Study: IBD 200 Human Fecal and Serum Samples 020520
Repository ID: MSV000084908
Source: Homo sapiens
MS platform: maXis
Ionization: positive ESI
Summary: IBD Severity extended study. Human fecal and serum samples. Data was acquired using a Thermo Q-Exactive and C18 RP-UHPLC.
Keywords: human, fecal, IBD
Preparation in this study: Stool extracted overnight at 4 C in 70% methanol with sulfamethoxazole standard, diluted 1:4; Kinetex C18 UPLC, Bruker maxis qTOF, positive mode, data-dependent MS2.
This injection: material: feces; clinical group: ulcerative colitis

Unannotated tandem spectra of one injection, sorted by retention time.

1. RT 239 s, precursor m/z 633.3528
mz_values = [630.3294,133.0846,89.0588,630.8290,622.3447,631.3330,393.2056,177.1088,631.1354,95.0486,221.1355,349.1862,514.9602,131.0722,579.2986,463.2614];
intensity_values = [100,82,75,32,29,26,22,21,21,20,20,18,17,16,16,16];

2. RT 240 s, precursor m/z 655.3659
mz_values = [89.0589,652.8422,652.3383,177.1108,133.0820,653.3425,513.9479,287.1483,540.2301,351.1890,261.1326,331.1809,437.2219,622.0288,644.8643,569.3140];
intensity_values = [100,95,62,36,35,30,22,21,21,20,19,19,19,18,17,16];

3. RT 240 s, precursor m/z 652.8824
mz_values = [133.0830,177.1100,293.1848,89.0585,644.3542,349.1862,287.1541,239.1530,644.8785,175.0932,243.1210,485.1417,283.1741,331.1708];
intensity_values = [100,74,64,58,55,50,48,46,42,40,39,39,38,36];

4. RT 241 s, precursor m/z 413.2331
mz_values = [123.0402,410.2362,370.8823,243.1450];
intensity_values = [100,88,83,76];

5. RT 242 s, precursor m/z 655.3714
mz_values = [133.0850,89.0594,652.8419,177.1103,87.0431,327.2086,653.3434,331.1756,243.1206,375.2013,459.2916,393.2153,287.1512,503.3043];
intensity_values = [100,50,49,33,24,21,20,20,19,19,18,16,14,13];

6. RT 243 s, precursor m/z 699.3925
mz_values = [133.0847,696.3700,177.1096,697.8721,696.8688,349.1824,644.0099,265.1630,305.1574,261.1263,283.1722,569.3189,689.3932,309.1926,331.1783,437.2313,688.3876];
intensity_values = [100,100,53,49,44,39,37,31,27,27,25,25,25,20,20,20,19];

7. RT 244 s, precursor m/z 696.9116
mz_values = [133.0878,89.0575,272.1529,177.1100,569.3187];
intensity_values = [100,79,38,35,30];

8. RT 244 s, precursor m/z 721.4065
mz_values = [133.0844,89.0589,177.1077,718.8733,718.9097,718.3708,666.3954,87.0430,306.1571,419.2365,349.1894,327.1946];
intensity_values = [100,92,91,76,73,55,48,44,44,42,39,32];

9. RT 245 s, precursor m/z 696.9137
mz_values = [133.0853,177.1096,89.0586,283.1695,175.0956,243.1246,481.2593,131.0675,664.2065];
intensity_values = [100,92,69,33,25,21,21,20,18];

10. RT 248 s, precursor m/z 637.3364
mz_values = [344.1729,343.1661,345.1764,469.2572,512.2410,470.2600,513.2478];
intensity_values = [100,26,21,20,13,10,3];

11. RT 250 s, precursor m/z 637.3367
mz_values = [344.1724,343.1635,345.1758,469.2578,512.2411,513.2417,470.2527,271.1526,602.0266];
intensity_values = [100,30,18,17,12,7,5,4,3];

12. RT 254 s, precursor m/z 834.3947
mz_values = [180.1004,305.1810,530.1968,181.1032,531.1949,303.1724];
intensity_values = [100,31,22,14,8,3];
